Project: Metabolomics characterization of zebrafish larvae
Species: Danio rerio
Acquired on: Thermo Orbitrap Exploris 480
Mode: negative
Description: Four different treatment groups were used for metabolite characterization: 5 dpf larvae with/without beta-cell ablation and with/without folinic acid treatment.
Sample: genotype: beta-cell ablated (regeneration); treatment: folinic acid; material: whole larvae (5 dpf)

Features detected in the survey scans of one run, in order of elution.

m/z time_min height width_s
183.007 3.75 4.2e5 25
241.030 3.75 2.0e5 32
554.345 3.75 1.8e5 12
185.004 3.75 1.7e5 29
612.380 3.75 1.1e5 15
542.302 3.75 7.1e4 9
224.999 3.75 7.1e4 35
174.861 3.75 6.8e4 25
277.007 3.75 6.6e4 30
572.349 3.76 9.2e4 12
94.991 3.77 1.1e5 16
202.066 3.77 6.1e4 12
540.330 3.78 1.7e5 12
555.350 3.78 6.8e4 10
82.972 3.81 1.6e5 18
99.926 3.81 7.4e4 14
837.008 3.81 5.6e4 3
85.030 3.82 3.2e5 73
173.004 3.82 2.6e5 44
111.020 3.82 2.5e5 23
132.868 3.82 1.1e5 26
134.865 3.82 9.2e4 29
178.859 3.82 8.0e4 28
190.039 3.82 7.1e4 27
588.260 3.82 7.0e4 10
492.346 3.82 6.1e4 8
614.378 3.82 5.8e4 12
462.989 3.82 5.8e4 15
848.594 3.82 5.6e4 18
158.939 3.83 2.2e5 18
528.286 3.83 1.6e5 16
80.975 3.84 3.2e5 9
96.988 3.84 6.4e4 16
153.004 3.84 6.0e4 16
330.481 3.84 5.6e4 10
301.983 3.84 5.4e4 7
498.263 3.85 6.4e4 23
104.986 3.85 5.4e4 15
506.325 3.86 3.7e5 7
358.017 3.86 3.2e5 13
659.057 3.86 1.2e5 16
516.286 3.86 8.6e4 9
70.946 3.87 1.9e5 11
142.973 3.87 1.9e5 14
193.979 3.87 1.3e5 16
87.973 3.87 8.7e4 11
836.009 3.87 8.4e4 10
329.483 3.87 7.7e4 11
837.506 3.87 6.9e4 12
409.986 3.87 6.6e4 8
837.340 3.87 6.0e4 10
499.656 3.87 6.0e4 7
328.484 3.87 5.6e4 7
836.675 3.87 5.3e4 7
72.943 3.88 2.2e5 11
140.976 3.88 2.0e5 10
195.976 3.88 1.8e5 11
586.367 3.88 1.3e5 8
838.006 3.88 1.2e5 7
243.028 3.88 1.1e5 32
217.028 3.88 9.2e4 31
197.973 3.88 7.9e4 12
498.990 3.88 7.4e4 9
695.999 3.88 6.7e4 9
144.970 3.88 6.7e4 14
694.668 3.88 6.2e4 4
890.520 3.88 6.2e4 10
464.987 3.88 5.9e4 6
77.975 3.88 5.8e4 5
840.004 3.88 5.7e4 5
478.294 3.90 6.2e5 9
887.519 3.90 4.0e5 13
661.054 3.90 6.8e4 18
516.323 3.91 2.0e5 8
89.970 3.91 6.8e4 11
252.074 3.94 8.5e4 3
808.492 3.95 5.0e5 20
888.516 3.95 3.9e5 14
441.080 3.95 3.8e5 8
508.341 3.95 2.5e5 7
494.325 3.95 2.1e5 7
466.294 3.95 2.1e5 8
286.003 3.95 1.7e5 8
343.072 3.95 1.6e5 6
300.040 3.95 1.5e5 5
221.081 3.95 1.4e5 28
476.278 3.95 1.2e5 10
291.018 3.95 1.2e5 7
167.035 3.95 9.3e4 11
302.034 3.95 8.6e4 4
640.411 3.95 7.9e4 6
241.012 3.95 6.5e4 34
249.063 3.95 5.9e4 22
332.045 3.96 5.8e5 6
278.090 3.96 5.6e5 43
192.067 3.96 1.5e5 9
232.048 3.96 1.5e5 28
252.074 3.96 1.4e5 3
183.056 3.96 1.3e5 9
314.066 3.96 1.0e5 29
